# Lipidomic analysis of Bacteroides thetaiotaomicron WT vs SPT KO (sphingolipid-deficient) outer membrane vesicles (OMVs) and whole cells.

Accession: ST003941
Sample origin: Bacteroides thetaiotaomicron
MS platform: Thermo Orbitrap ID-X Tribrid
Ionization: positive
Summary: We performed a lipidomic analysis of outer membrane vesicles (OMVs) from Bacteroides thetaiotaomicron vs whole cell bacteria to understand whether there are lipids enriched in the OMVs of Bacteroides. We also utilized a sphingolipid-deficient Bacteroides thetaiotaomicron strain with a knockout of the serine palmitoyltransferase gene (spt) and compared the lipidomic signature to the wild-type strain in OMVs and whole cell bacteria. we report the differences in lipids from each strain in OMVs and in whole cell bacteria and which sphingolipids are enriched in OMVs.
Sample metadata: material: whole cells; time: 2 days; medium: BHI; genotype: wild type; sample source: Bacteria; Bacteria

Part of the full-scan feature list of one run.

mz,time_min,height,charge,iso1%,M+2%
514.322,3.28,1.6e5,1,22,-
266.173,3.28,1.2e5,1,17,-
284.258,3.28,2.7e5,1,19,-
316.285,3.28,1.9e5,1,21,-
454.301,3.28,1.8e5,1,25,-
302.269,3.29,5.5e5,1,17,-
508.312,3.29,1.3e5,1,28,-
558.349,3.30,2.0e5,1,26,-
283.142,3.30,1.1e5,-,-,-
498.327,3.30,3.1e5,1,29,5
385.177,3.30,2.3e5,1,13,-
731.858,3.30,1.1e5,2,73,-
602.375,3.31,2.1e5,1,27,-
552.338,3.32,1.2e5,1,29,-
542.354,3.32,4.2e5,1,27,5
646.401,3.32,1.6e5,1,33,-
586.380,3.34,4.6e5,1,29,5
398.275,3.34,2.6e5,1,19,-
596.364,3.34,1.0e5,1,40,-
399.178,3.34,3.1e5,1,24,-
362.160,3.34,2.9e5,1,19,-
381.249,3.34,2.0e5,1,19,-
690.427,3.34,1.1e5,1,31,-
630.406,3.35,3.6e5,1,34,7
640.390,3.35,8.8e4,1,29,-
337.198,3.35,8.2e4,1,17,-
674.432,3.36,2.8e5,1,33,8
966.530,3.36,8.0e4,1,51,-
750.485,3.37,4.1e5,1,41,11
442.301,3.37,2.7e5,1,22,-
257.136,3.38,1.5e5,1,11,-
718.459,3.38,1.4e5,1,34,-
794.511,3.38,1.3e5,1,42,-
241.141,3.38,9.9e4,-,-,-
366.107,3.38,7.8e4,-,-,-
384.296,3.39,5.8e5,1,20,3
268.188,3.39,5.8e5,1,13,-
236.162,3.39,2.5e5,-,-,-
389.251,3.40,7.7e4,-,-,-
552.265,3.40,5.6e5,1,26,5
261.110,3.40,2.2e5,1,14,-
717.388,3.40,1.3e5,2,71,-
557.221,3.40,8.9e4,1,30,-
535.239,3.40,7.4e4,1,21,-
345.085,3.42,8.4e4,1,16,-
268.238,3.44,1.6e5,1,17,-
238.178,3.44,1.0e5,-,-,-
356.280,3.44,8.6e4,-,-,-
368.264,3.44,1.4e5,1,17,-
406.186,3.44,1.2e5,1,23,-
298.274,3.45,1.5e5,-,-,-
941.036,3.45,1.3e5,2,111,-
330.300,3.45,1.2e5,1,21,-
351.238,3.45,1.1e5,-,-,-
396.259,3.45,8.1e4,1,23,-
752.943,3.45,7.8e4,-,-,-
316.285,3.46,3.5e5,1,20,-
293.085,3.46,1.4e5,-,-,-
280.188,3.46,1.4e5,-,-,-
473.272,3.47,1.2e5,1,26,-
227.070,3.47,7.6e4,1,16,-
652.866,3.48,2.9e5,2,73,-
227.212,3.48,1.1e5,1,19,-
373.186,3.49,2.5e5,1,19,-
360.311,3.49,2.0e5,1,22,-
328.285,3.49,1.2e5,1,18,-
390.212,3.49,9.5e4,-,-,-
254.173,3.50,1.1e5,-,-,-
643.257,3.50,1.7e5,1,31,-
312.251,3.50,1.5e5,1,16,-
566.281,3.50,1.2e5,1,28,-
290.269,3.50,1.0e5,-,-,-
456.317,3.52,2.3e5,1,22,-
500.343,3.53,5.2e5,1,26,5
501.267,3.53,1.9e5,1,23,-
324.251,3.54,1.6e5,-,-,-
922.040,3.54,9.8e4,2,99,-
244.191,3.54,1.9e5,-,-,-
258.206,3.54,1.7e5,1,14,-
302.269,3.54,1.5e5,1,17,-
208.170,3.54,9.9e4,-,-,-
240.196,3.54,9.3e4,-,-,-
339.157,3.55,4.8e5,1,20,-
334.201,3.55,1.9e5,1,20,-
298.178,3.56,1.2e5,-,-,-
235.087,3.56,8.0e4,-,-,-
243.196,3.56,4.7e5,1,15,-
872.973,3.56,3.4e5,2,103,-
211.169,3.56,2.8e5,1,13,-
869.965,3.56,2.4e5,2,90,-
425.311,3.56,2.1e5,1,26,-
883.964,3.56,1.2e5,2,139,-
229.180,3.56,7.4e4,-,-,-
880.956,3.57,1.7e5,2,83,-
427.267,3.57,4.2e5,1,26,-
404.337,3.57,1.7e5,1,25,-
312.290,3.57,1.2e5,-,-,-
241.141,3.58,5.3e5,1,13,-
378.228,3.58,4.9e5,1,20,-
330.300,3.58,3.3e5,1,21,-
729.294,3.58,3.2e5,1,37,9
558.385,3.58,1.3e5,-,-,-
765.366,3.58,1.1e5,1,36,-
652.318,3.59,2.6e5,1,37,-
602.411,3.59,1.6e5,1,33,-
287.185,3.59,1.9e5,1,14,-
646.437,3.59,1.3e5,1,34,-
252.193,3.59,9.2e4,-,-,-
422.254,3.60,5.7e5,1,24,-
427.209,3.60,3.7e5,1,24,-
309.167,3.60,2.1e5,1,17,-
429.248,3.60,1.5e5,1,27,-
318.264,3.60,1.4e5,-,-,-
374.327,3.60,1.2e5,1,23,-
690.464,3.60,9.4e4,1,28,-
451.230,3.61,2.7e5,1,25,-
426.306,3.61,2.6e5,1,19,-
294.204,3.61,2.0e5,1,14,-
354.212,3.61,1.0e5,-,-,-
223.133,3.61,9.7e4,-,-,-
237.233,3.61,8.1e4,-,-,-
300.157,3.61,7.7e4,-,-,-
371.239,3.61,7.4e4,-,-,-
529.262,3.61,2.3e5,1,28,-
268.263,3.61,8.9e4,-,-,-
534.255,3.61,7.8e4,-,-,-
250.112,3.62,3.9e5,-,-,-
286.274,3.62,1.9e5,1,18,-
243.099,3.63,9.9e4,-,-,-
401.241,3.63,9.7e4,-,-,-
272.258,3.63,8.7e4,-,-,-
317.136,3.63,7.4e4,-,-,-
326.267,3.63,3.7e5,1,18,-
510.306,3.63,3.6e5,1,27,-
304.285,3.63,3.2e5,1,17,-
332.162,3.63,2.5e5,-,-,-
514.359,3.63,1.5e5,1,27,-
260.258,3.63,1.4e5,-,-,-
257.222,3.63,1.3e5,-,-,-
274.086,3.63,1.0e5,-,-,-
609.388,3.64,2.8e5,1,37,-
233.190,3.64,2.3e5,-,-,-
815.331,3.65,2.1e5,1,42,11
242.175,3.65,1.7e5,1,14,-
480.234,3.65,1.7e5,1,23,-
295.227,3.65,1.5e5,1,14,-
554.333,3.65,1.5e5,1,30,-
738.355,3.65,3.3e5,1,33,-
338.267,3.65,2.9e5,1,19,-
293.232,3.65,7.8e4,-,-,-
353.230,3.66,1.7e5,1,20,-
666.333,3.66,1.1e5,1,29,-
331.002,3.67,4.5e5,1,9,10
312.113,3.67,2.7e5,1,20,-
350.987,3.67,1.8e5,-,-,-
348.990,3.67,1.7e5,-,-,-
263.082,3.67,3.5e5,1,16,-
263.056,3.67,2.2e5,-,-,-
223.064,3.67,2.1e5,-,-,-
259.173,3.67,1.1e5,-,-,-
325.212,3.67,1.1e5,-,-,-
620.291,3.68,1.0e5,1,32,-
332.183,3.68,8.1e4,-,-,-
390.358,3.69,5.2e5,1,22,-
427.267,3.69,4.9e5,1,23,-
311.185,3.69,3.7e5,1,20,-
344.316,3.69,2.9e5,1,20,-
333.167,3.69,2.5e5,1,19,-
279.217,3.69,1.8e5,1,12,-
310.272,3.69,1.1e5,-,-,-
358.332,3.69,9.1e4,-,-,-
296.220,3.69,1.9e5,-,-,-
337.105,3.69,1.7e5,-,-,-
242.211,3.69,9.9e4,-,-,-
557.257,3.70,2.0e5,1,29,-
309.204,3.70,1.4e5,-,-,-
901.368,3.70,1.4e5,1,47,-
346.332,3.70,1.1e5,1,24,-
552.302,3.70,8.4e4,1,31,-
824.392,3.71,2.8e5,1,43,13
360.251,3.71,1.3e5,-,-,-
467.204,3.71,1.2e5,-,-,-
269.172,3.71,1.1e5,-,-,-
454.257,3.71,9.2e4,-,-,-
300.290,3.71,4.5e5,1,19,-
322.272,3.71,1.8e5,-,-,-
282.279,3.71,1.7e5,1,20,-
308.220,3.72,4.6e5,1,16,-
295.190,3.72,4.2e5,1,16,-
752.371,3.72,1.2e5,1,36,-
337.180,3.72,1.0e5,1,24,-
371.241,3.72,9.3e4,-,-,-
594.312,3.72,8.6e4,-,-,-
262.123,3.72,8.4e4,-,-,-
377.173,3.72,8.0e4,-,-,-
484.348,3.73,1.9e5,1,28,-
450.270,3.73,1.4e5,1,17,-
365.164,3.73,1.2e5,-,-,-
236.201,3.73,9.5e4,-,-,-
469.112,3.73,9.0e4,-,-,-
